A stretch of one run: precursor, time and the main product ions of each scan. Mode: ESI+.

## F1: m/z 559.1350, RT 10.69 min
109.0646 ... 1
132.0834 ... 1
144.0854 ... 1
174.1322 ... 2
199.1387 ... 1
214.1691 ... 1
330.9981 ... 1
387.2797 ... 8
388.2823 ... 1
417.0881 ... 1
437.1540 ... 1
469.5165 ... 1
550.6345 ... 4
559.1346 ... 100

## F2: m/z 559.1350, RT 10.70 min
91.0529 ... 1
111.0823 ... 1
117.0569 ... 1
132.0737 ... 2
133.0605 ... 1
174.1067 ... 6
174.1306 ... 18
175.1343 ... 3
199.1333 ... 4
214.1581 ... 9
220.0724 ... 1
297.1806 ... 2
298.2472 ... 1
303.2115 ... 1
320.7035 ... 1
329.2162 ... 1
334.7794 ... 1
346.2315 ... 1
385.1830 ... 2
387.2800 ... 16
388.2901 ... 4
389.2851 ... 1
451.1305 ... 1
485.7679 ... 2
513.4637 ... 1
527.4520 ... 1
548.5239 ... 1
559.1401 ... 100

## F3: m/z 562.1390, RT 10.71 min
85.0116 ... 17
95.0926 ... 15
135.1238 ... 22
151.1185 ... 13
172.1142 ... 14
174.1308 ... 70
175.1310 ... 13
214.1640 ... 13
214.1767 ... 13
265.0686 ... 27
276.2097 ... 13
279.8354 ... 17
287.2086 ... 21
365.8289 ... 13
372.2498 ... 70
373.2450 ... 15
377.2736 ... 13
387.2919 ... 100
388.2748 ... 28
388.2910 ... 91
391.2110 ... 14
414.2522 ... 14
441.8065 ... 13
453.2737 ... 21
455.5334 ... 19
487.2836 ... 25
521.4862 ... 15
562.1364 ... 74

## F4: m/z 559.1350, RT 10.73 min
83.0868 ... 4
103.0637 ... 3
105.0707 ... 3
117.0635 ... 5
118.0606 ... 15
133.0846 ... 4
157.0967 ... 5
174.1301 ... 70
199.1322 ... 4
199.1482 ... 6
201.1515 ... 5
209.1884 ... 3
214.1621 ... 60
250.0545 ... 3
267.9972 ... 3
272.1610 ... 4
292.8376 ... 4
321.1208 ... 5
337.2823 ... 4
357.2365 ... 11
371.2599 ... 14
372.2538 ... 10
387.2834 ... 99
388.2774 ... 7
388.2966 ... 16
414.8381 ... 5
430.2052 ... 5
559.1367 ... 100

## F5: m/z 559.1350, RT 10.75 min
174.1317 ... 10
175.1321 ... 2
199.1396 ... 10
214.1623 ... 31
215.1614 ... 6
215.1788 ... 3
222.1455 ... 2
357.2335 ... 5
371.2509 ... 9
372.2555 ... 7
387.2823 ... 100
388.2858 ... 21
559.1401 ... 21

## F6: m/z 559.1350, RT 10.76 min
174.1279 ... 6
199.1385 ... 8
214.1630 ... 13
215.1581 ... 2
215.1693 ... 3
357.2407 ... 4
372.2567 ... 4
387.2828 ... 100
388.2850 ... 19
559.1343 ... 14

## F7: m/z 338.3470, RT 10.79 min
55.0589 ... 15
67.0569 ... 25
69.0718 ... 46
71.0892 ... 8
77.0403 ... 25
79.0571 ... 43
80.0611 ... 8
81.0728 ... 61
83.0518 ... 8
83.0882 ... 53
91.0564 ... 33
93.0724 ... 88
94.0761 ... 11
95.0884 ... 100
97.0676 ... 34
97.1034 ... 55
98.1078 ... 9
100.0793 ... 10
105.0715 ... 10
107.0887 ... 62
109.1031 ... 35
111.0808 ... 30
114.0950 ... 7
121.1041 ... 50
125.0990 ... 10
135.1190 ... 32
149.1364 ... 22
163.1531 ... 10

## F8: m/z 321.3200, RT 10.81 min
67.0585 ... 14
69.0733 ... 34
71.0894 ... 7
77.0383 ... 45
79.0566 ... 56
81.0742 ... 49
82.0720 ... 17
83.0882 ... 32
91.0578 ... 25
92.0613 ... 9
93.0649 ... 11
93.0737 ... 44
94.0760 ... 15
95.0877 ... 100
97.1016 ... 20
99.0779 ... 5
105.0744 ... 7
107.0879 ... 22
109.1035 ... 44
110.1084 ... 7
121.1041 ... 15
135.1189 ... 7
139.1073 ... 14
142.0692 ... 7
145.0864 ... 5
148.1284 ... 9
205.8741 ... 10
265.0208 ... 9

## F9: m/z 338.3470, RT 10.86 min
67.0577 ... 16
69.0727 ... 38
71.0887 ... 12
72.0773 ... 20
77.0427 ... 13
79.0564 ... 36
81.0728 ... 82
83.0508 ... 11
83.0877 ... 100
84.0887 ... 12
85.1047 ... 9
86.0640 ... 8
91.0558 ... 27
93.0725 ... 84
95.0877 ... 80
97.0670 ... 41
97.1039 ... 54
100.0789 ... 16
107.0879 ... 59
109.1048 ... 23
111.0812 ... 12
114.0941 ... 21
121.1038 ... 27
123.1211 ... 10
125.0979 ... 19
128.1094 ... 8
135.1205 ... 23
149.1367 ... 8

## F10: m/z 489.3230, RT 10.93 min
91.0563 ... 2
145.0147 ... 1
287.1686 ... 12
288.1687 ... 1
303.1519 ... 2
305.1796 ... 1
345.2084 ... 41
346.2118 ... 9
489.3240 ... 100

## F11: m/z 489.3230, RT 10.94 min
121.0733 ... 1
133.0910 ... 1
287.1652 ... 10
288.1673 ... 1
303.1632 ... 3
345.2078 ... 39
346.2107 ... 7
489.3231 ... 100

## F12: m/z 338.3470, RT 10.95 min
67.0582 ... 24
69.0722 ... 60
71.0873 ... 17
72.0840 ... 17
77.0399 ... 17
79.0579 ... 42
81.0723 ... 93
82.0785 ... 15
83.0883 ... 100
84.0873 ... 15
85.1058 ... 13
86.0644 ... 21
91.0560 ... 30
93.0728 ... 94
95.0882 ... 74
96.0832 ... 12
97.0675 ... 30
97.1046 ... 65
100.0788 ... 43
105.0728 ... 19
107.0892 ... 41
109.1044 ... 35
111.0852 ... 25
121.1044 ... 46
125.0955 ... 15
135.1213 ... 27
149.1346 ... 21
296.3401 ... 11

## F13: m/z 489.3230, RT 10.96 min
287.1665 ... 10
288.1727 ... 1
303.1470 ... 3
303.1688 ... 1
304.1667 ... 1
345.2080 ... 39
346.2099 ... 7
347.2136 ... 2
489.3231 ... 100

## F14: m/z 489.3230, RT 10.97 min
172.0875 ... 1
281.9554 ... 1
287.1659 ... 7
288.1672 ... 2
303.1682 ... 2
345.2065 ... 39
346.2122 ... 6
489.3243 ... 100

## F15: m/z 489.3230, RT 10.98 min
106.0871 ... 1
129.0318 ... 1
172.0844 ... 2
245.1145 ... 1
287.1651 ... 10
288.1705 ... 2
303.1564 ... 1
345.2067 ... 46
346.2123 ... 11
489.3225 ... 100

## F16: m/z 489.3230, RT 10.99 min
91.0543 ... 1
213.1069 ... 1
287.1659 ... 11
288.1675 ... 4
303.1608 ... 3
345.2065 ... 50
345.2635 ... 1
346.2132 ... 7
436.1193 ... 1
489.3245 ... 100

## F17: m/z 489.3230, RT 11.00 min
73.0504 ... 1
88.0831 ... 1
267.0020 ... 1
287.1671 ... 10
288.1713 ... 4
303.1617 ... 4
305.1797 ... 1
345.2068 ... 33
346.2150 ... 5
386.2097 ... 1
489.3239 ... 100

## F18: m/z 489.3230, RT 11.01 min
95.0903 ... 1
147.0853 ... 1
172.0918 ... 1
172.9908 ... 1
178.1732 ... 1
195.0512 ... 2
245.1284 ... 3
287.1548 ... 5
287.1729 ... 11
288.1593 ... 1
303.1500 ... 1
303.1793 ... 1
304.1123 ... 1
311.1615 ... 1
337.8591 ... 1
345.2061 ... 41
346.2054 ... 6
468.0431 ... 1
473.2780 ... 1
489.3251 ... 100

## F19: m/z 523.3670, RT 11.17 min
85.1016 ... 3
107.0467 ... 4
134.1022 ... 3
140.1141 ... 3
149.0671 ... 3
159.0999 ... 3
174.1267 ... 8
179.1233 ... 5
211.0807 ... 3
211.0983 ... 13
212.1030 ... 3
239.2361 ... 3
262.1650 ... 4
270.3169 ... 3
283.0561 ... 3
293.2392 ... 3
297.1573 ... 3
299.3530 ... 5
313.2798 ... 3
314.2957 ... 4
328.0576 ... 3
401.1966 ... 3
417.2775 ... 3
418.0402 ... 3
427.8052 ... 4
439.1593 ... 4
443.3163 ... 3
523.3624 ... 100

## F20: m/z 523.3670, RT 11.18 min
91.0605 ... 3
110.1061 ... 5
137.1319 ... 3
158.1086 ... 3
174.1316 ... 3
182.0701 ... 3
211.1131 ... 3
225.0465 ... 13
254.2420 ... 3
270.3062 ... 10
270.3185 ... 3
282.0502 ... 3
283.0462 ... 3
285.1255 ... 5
285.1438 ... 3
299.3627 ... 3
325.1631 ... 3
326.3713 ... 3
340.3239 ... 5
347.2420 ... 3
382.8141 ... 7
383.9890 ... 3
389.2488 ... 3
435.2280 ... 4
468.3532 ... 12
486.2801 ... 3
506.4330 ... 3
523.3634 ... 100

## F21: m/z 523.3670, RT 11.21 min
79.0579 ... 3
91.0532 ... 10
109.1033 ... 4
117.0972 ... 4
118.0705 ... 5
144.0770 ... 4
146.1069 ... 5
147.1070 ... 5
155.2017 ... 5
207.0405 ... 6
210.1339 ... 5
266.1814 ... 4
268.9499 ... 4
270.2881 ... 12
270.3149 ... 4
270.3294 ... 6
298.3414 ... 4
314.2721 ... 5
314.2987 ... 4
316.0063 ... 4
355.1406 ... 5
355.7042 ... 4
421.1861 ... 6
459.8275 ... 7
478.3972 ... 4
485.3727 ... 10
493.8740 ... 4
523.3714 ... 100

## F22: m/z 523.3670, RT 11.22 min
69.0690 ... 8
150.0558 ... 7
174.0889 ... 5
176.0938 ... 8
185.0135 ... 10
197.0358 ... 5
209.1420 ... 5
211.0928 ... 13
226.2537 ... 6
230.2388 ... 5
248.1707 ... 11
270.3264 ... 6
281.1819 ... 5
290.2161 ... 14
298.3469 ... 16
299.3409 ... 6
302.2201 ... 9
313.2789 ... 5
346.0035 ... 5
350.1860 ... 5
369.2709 ... 5
376.2193 ... 6
376.2448 ... 5
422.0582 ... 5
452.3448 ... 7
476.3193 ... 5
481.3780 ... 6
523.3702 ... 100

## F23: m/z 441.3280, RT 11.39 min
67.0566 ... 15
69.0725 ... 13
77.0410 ... 11
79.0567 ... 24
80.0602 ... 3
81.0726 ... 58
83.0882 ... 37
91.0566 ... 12
93.0726 ... 47
95.0885 ... 100
96.0919 ... 5
97.0668 ... 11
97.1035 ... 32
98.1066 ... 4
107.0882 ... 32
109.1034 ... 52
111.0851 ... 4
111.1182 ... 10
117.0575 ... 4
121.1035 ... 43
123.1194 ... 7
125.0980 ... 7
135.1193 ... 32
136.1240 ... 3
139.1152 ... 3
149.1352 ... 13
159.0679 ... 14
171.0658 ... 5

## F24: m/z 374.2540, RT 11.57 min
91.0570 ... 54
92.0610 ... 3
105.0721 ... 6
107.0855 ... 2
117.0730 ... 4
119.0881 ... 31
120.0924 ... 4
122.0765 ... 2
131.0879 ... 2
133.1040 ... 12
134.1106 ... 8
135.0838 ... 13
136.0893 ... 3
137.0991 ... 32
138.1033 ... 2
149.0991 ... 4
149.1350 ... 11
161.0992 ... 12
162.1061 ... 2
177.1305 ... 100
178.1342 ... 13
181.1052 ... 3
198.1313 ... 4

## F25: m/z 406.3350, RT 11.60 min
67.0584 ... 24
79.0582 ... 22
81.0225 ... 28
82.0626 ... 45
86.1009 ... 21
91.0573 ... 21
95.0897 ... 58
96.0823 ... 31
121.1071 ... 28
129.0767 ... 21
147.1198 ... 73
149.0639 ... 29
151.0629 ... 31
163.1585 ... 43
173.9981 ... 44
175.0721 ... 50
177.1638 ... 23
184.0763 ... 45
189.1575 ... 28
198.1359 ... 21
199.1638 ... 38
206.1209 ... 24
264.2684 ... 65
265.2794 ... 23
343.3222 ... 32
360.3338 ... 100
361.3223 ... 26
387.3283 ... 23

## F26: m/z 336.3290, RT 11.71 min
67.0563 ... 22
69.0727 ... 26
77.0420 ... 9
79.0564 ... 32
81.0725 ... 72
83.0883 ... 37
86.0619 ... 7
91.0568 ... 34
93.0724 ... 41
95.0883 ... 100
96.0927 ... 7
97.0672 ... 12
97.1038 ... 23
100.0803 ... 9
105.0717 ... 24
107.0884 ... 21
109.1036 ... 41
111.0843 ... 6
111.1203 ... 6
119.0886 ... 12
121.1039 ... 21
123.1204 ... 10
125.0976 ... 5
133.1052 ... 8
135.1196 ... 10
147.1204 ... 8
149.1363 ... 6
298.3134 ... 9

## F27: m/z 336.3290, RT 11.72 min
67.0564 ... 10
69.0722 ... 18
77.0410 ... 14
79.0569 ... 29
81.0727 ... 78
83.0884 ... 44
86.0616 ... 5
91.0560 ... 29
93.0723 ... 37
94.0727 ... 6
95.0884 ... 100
96.0898 ... 6
97.0670 ... 14
97.1043 ... 31
100.0782 ... 9
105.0729 ... 19
107.0883 ... 23
109.1041 ... 35
111.0841 ... 9
111.1207 ... 8
119.0891 ... 10
121.1036 ... 15
123.1203 ... 12
133.1034 ... 12
135.1199 ... 9
147.1238 ... 5
149.1370 ... 7
298.3176 ... 13

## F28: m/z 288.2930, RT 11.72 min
57.0750 ... 3
70.0675 ... 35
71.0885 ... 10
88.0784 ... 100
100.0754 ... 8
102.0972 ... 5
106.0890 ... 51
107.0883 ... 3
108.0576 ... 4
118.0696 ... 4
121.1037 ... 11
124.0426 ... 3
139.9526 ... 3
143.0745 ... 5
147.0084 ... 3
150.1041 ... 5
157.0607 ... 4
170.0784 ... 3
179.0720 ... 8
180.0151 ... 4
186.1049 ... 4
186.1304 ... 3
224.9208 ... 5
234.1359 ... 3
242.1850 ... 4
243.0989 ... 4
270.2948 ... 4
288.2954 ... 67

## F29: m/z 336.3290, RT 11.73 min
65.0428 ... 5
67.0584 ... 19
69.0726 ... 24
77.0423 ... 11
79.0560 ... 26
81.0726 ... 74
83.0515 ... 4
83.0878 ... 30
84.0860 ... 6
91.0575 ... 21
93.0727 ... 39
95.0877 ... 100
96.0897 ... 8
97.0664 ... 13
97.1040 ... 31
100.0781 ... 7
105.0732 ... 18
107.0880 ... 25
109.1032 ... 37
111.0844 ... 10
119.0885 ... 11
121.1043 ... 17
123.1197 ... 12
133.1042 ... 10
135.1193 ... 17
147.1196 ... 7
161.1352 ... 4
298.3153 ... 13

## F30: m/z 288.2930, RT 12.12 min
57.0712 ... 13
57.0858 ... 3
70.0686 ... 32
70.0816 ... 5
73.0508 ... 3
74.0649 ... 4
81.0760 ... 3
85.0997 ... 5
86.0672 ... 5
88.0795 ... 100
103.0594 ... 3
106.0898 ... 27
116.0451 ... 4
118.0477 ... 4
123.0740 ... 10
134.1038 ... 4
135.1231 ... 5
137.0734 ... 7
150.0573 ... 5
175.0678 ... 4
184.1146 ... 3
199.1423 ... 6
202.1274 ... 3
222.1276 ... 4
224.2735 ... 15
257.9345 ... 3
270.2816 ... 12
272.2858 ... 4

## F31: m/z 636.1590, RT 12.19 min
215.1130 ... 2
305.0052 ... 1
416.1905 ... 2
634.1542 ... 1
636.1543 ... 100

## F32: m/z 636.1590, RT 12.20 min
635.1548 ... 100
636.1548 ... 55

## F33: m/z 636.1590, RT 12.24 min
450.9615 ... 1
619.1045 ... 1
636.1546 ... 100

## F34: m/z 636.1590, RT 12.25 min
155.0947 ... 1
208.0730 ... 2
260.1545 ... 3
283.1578 ... 1
423.4147 ... 2
633.1469 ... 1
636.1533 ... 100

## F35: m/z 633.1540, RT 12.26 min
221.0886 ... 1
633.1571 ... 100

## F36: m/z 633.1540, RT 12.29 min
97.0886 ... 1
132.1026 ... 1
164.0692 ... 1
174.1301 ... 1
195.1123 ... 3
213.1487 ... 1
230.1125 ... 1
236.1063 ... 1
265.2005 ... 1
268.9790 ... 1
286.2255 ... 1
322.2589 ... 1
328.3656 ... 1
333.9413 ... 1
352.1039 ... 1
353.2326 ... 1
367.1934 ... 1
368.2862 ... 1
375.9408 ... 1
378.2653 ... 1
419.0552 ... 1
504.8519 ... 1
506.3813 ... 1
542.4773 ... 1
588.4694 ... 1
617.4852 ... 2
622.4529 ... 1
633.1560 ... 100

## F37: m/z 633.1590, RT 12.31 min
88.0723 ... 2
111.0829 ... 1
123.1228 ... 1
125.1101 ... 1
147.1144 ... 1
201.1678 ... 1
209.0295 ... 2
214.1937 ... 1
225.1581 ... 1
227.0606 ... 1
268.9930 ... 2
283.0602 ... 2
323.1880 ... 1
325.2249 ... 1
337.2829 ... 2
357.1931 ... 1
371.1715 ... 1
388.2941 ... 1
390.0853 ... 1
453.3580 ... 2
468.1855 ... 1
474.4767 ... 1
546.3361 ... 1
566.9689 ... 2
588.5026 ... 2
589.3654 ... 3
602.5391 ... 1
633.1547 ... 100

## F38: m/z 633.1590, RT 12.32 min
79.0574 ... 1
92.0638 ... 1
113.0629 ... 2
116.0641 ... 5
135.1189 ... 1
171.1173 ... 1
220.1730 ... 1
221.1721 ... 2
229.0670 ... 1
249.1579 ... 4
253.1414 ... 1
329.2101 ... 3
355.1651 ... 4
359.2196 ... 2
360.0794 ... 1
368.1227 ... 2
371.1621 ... 2
375.3451 ... 1
437.4258 ... 1
515.7911 ... 2
586.4315 ... 2
588.4545 ... 2
591.4178 ... 2
597.2802 ... 1
599.4166 ... 3
617.4435 ... 2
627.4700 ... 1
633.1578 ... 100

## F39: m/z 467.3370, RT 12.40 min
70.0701 ... 2
95.0539 ... 1
166.0538 ... 1
172.1122 ... 3
185.1584 ... 2
200.1125 ... 5
214.0691 ... 1
226.2607 ... 2
233.0272 ... 1
245.1489 ... 2
246.0622 ... 2
253.2609 ... 1
260.0299 ... 2
272.0555 ... 1
272.1953 ... 1
301.0459 ... 1
313.3424 ... 1
323.2239 ... 15
324.2345 ... 5
364.0443 ... 1
366.0475 ... 1
380.2481 ... 1
385.1890 ... 4
388.3842 ... 1
400.7067 ... 1
427.3183 ... 2
465.4955 ... 1
467.3403 ... 100

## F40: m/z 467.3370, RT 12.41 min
67.0512 ... 2
79.0564 ... 1
82.0806 ... 1
85.1023 ... 2
102.0891 ... 1
149.0328 ... 1
158.0638 ... 2
172.1249 ... 2
174.0518 ... 1
174.1377 ... 1
184.0730 ... 2
200.1146 ... 4
210.1315 ... 1
219.0181 ... 1
265.1792 ... 1
265.1915 ... 2
273.0312 ... 1
298.3160 ... 1
313.0622 ... 1
323.2267 ... 13
324.2200 ... 6
325.2214 ... 1
387.2017 ... 1
410.2321 ... 1
422.4072 ... 1
445.6591 ... 2
451.4286 ... 2
467.3383 ... 100

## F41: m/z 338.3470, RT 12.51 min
79.0549 ... 3
81.0717 ... 3
83.0877 ... 10
88.0782 ... 15
91.0553 ... 3
93.0721 ... 4
95.0889 ... 3
96.9790 ... 2
97.1050 ... 2
100.0781 ... 4
102.0949 ... 5
111.0850 ... 3
116.1116 ... 3
135.1220 ... 3
158.1518 ... 3
256.2669 ... 100
257.2709 ... 13

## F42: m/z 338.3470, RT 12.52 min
83.0874 ... 3
88.0787 ... 13
95.0883 ... 3
102.0928 ... 9
116.1116 ... 4
256.2673 ... 100
257.2704 ... 13

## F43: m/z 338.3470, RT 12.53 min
83.0877 ... 3
88.0783 ... 11
102.0931 ... 9
116.1089 ... 3
256.2673 ... 100
257.2697 ... 17

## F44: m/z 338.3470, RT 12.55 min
83.0880 ... 3
88.0782 ... 11
102.0938 ... 9
116.1094 ... 4
256.2668 ... 100
257.2695 ... 19

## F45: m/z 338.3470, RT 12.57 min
83.0893 ... 4
88.0783 ... 14
93.0735 ... 2
95.0871 ... 3
102.0938 ... 10
107.0878 ... 2
116.1102 ... 3
256.2673 ... 100
257.2707 ... 17

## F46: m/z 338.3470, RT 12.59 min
69.0750 ... 2
74.0620 ... 3
79.0552 ... 2
81.0728 ... 3
83.0883 ... 5
88.0775 ... 16
93.0710 ... 5
95.0885 ... 4
102.0949 ... 8
107.0875 ... 3
116.1087 ... 3
121.1033 ... 4
134.0968 ... 2
135.1178 ... 2
256.2676 ... 100
257.2698 ... 11

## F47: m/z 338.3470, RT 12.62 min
55.0576 ... 5
67.0566 ... 10
69.0731 ... 9
77.0402 ... 7
79.0594 ... 5
81.0720 ... 13
83.0894 ... 7
88.0777 ... 11
91.0560 ... 5
93.0743 ... 18
95.0892 ... 12
97.0659 ... 4
97.1030 ... 13
102.0938 ... 13
105.0698 ... 9
107.0880 ... 14
109.1016 ... 5
111.1210 ... 7
116.1135 ... 4
121.0999 ... 4
121.1120 ... 3
133.1066 ... 3
134.1015 ... 4
135.1227 ... 4
165.1271 ... 3
178.1717 ... 3
256.2681 ... 100
257.2715 ... 8

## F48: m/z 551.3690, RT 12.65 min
81.0726 ... 9
83.0857 ... 29
95.0882 ... 25
109.1056 ... 14
115.0858 ... 10
121.1005 ... 18
137.1319 ... 13
147.0808 ... 11
159.0724 ... 14
167.0879 ... 8
189.0939 ... 20
243.1528 ... 8
245.9137 ... 8
269.1231 ... 11
298.3547 ... 100
299.3556 ... 16
366.0132 ... 8
393.3017 ... 18
394.3045 ... 9
409.3316 ... 16
410.3417 ... 14
431.3189 ... 20
449.9189 ... 8
470.0303 ... 11
491.3404 ... 75
492.3511 ... 32
510.0811 ... 12
551.3620 ... 28

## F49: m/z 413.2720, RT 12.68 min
105.0771 ... 5
111.0461 ... 5
125.0581 ... 8
134.0088 ... 8
148.1207 ... 8
148.9726 ... 5
153.0595 ... 5
158.1030 ... 5
159.1154 ... 5
171.0080 ... 28
171.1191 ... 5
172.1165 ... 19
184.1234 ... 5
185.1738 ... 5
187.0119 ... 5
189.0222 ... 100
190.0654 ... 8
229.1088 ... 5
297.2912 ... 10
301.1432 ... 80
301.1955 ... 5
302.1624 ... 7
326.9691 ... 5
327.9622 ... 5
360.2899 ... 6
375.0925 ... 5
396.3448 ... 7
413.2683 ... 40

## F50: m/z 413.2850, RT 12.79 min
88.0247 ... 2
171.0104 ... 23
189.0182 ... 100
190.0223 ... 2
259.1010 ... 2
301.1444 ... 85
302.1481 ... 17

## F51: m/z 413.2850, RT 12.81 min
116.0601 ... 4
171.0093 ... 23
189.0195 ... 100
190.0208 ... 5
230.2509 ... 3
301.1451 ... 93
302.1476 ... 11

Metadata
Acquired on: Xevo G2 Q-Tof
Preparation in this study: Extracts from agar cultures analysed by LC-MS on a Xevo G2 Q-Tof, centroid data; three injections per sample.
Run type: medium control
Medium: LB
Title: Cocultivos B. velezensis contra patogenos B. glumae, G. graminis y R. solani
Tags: coculture
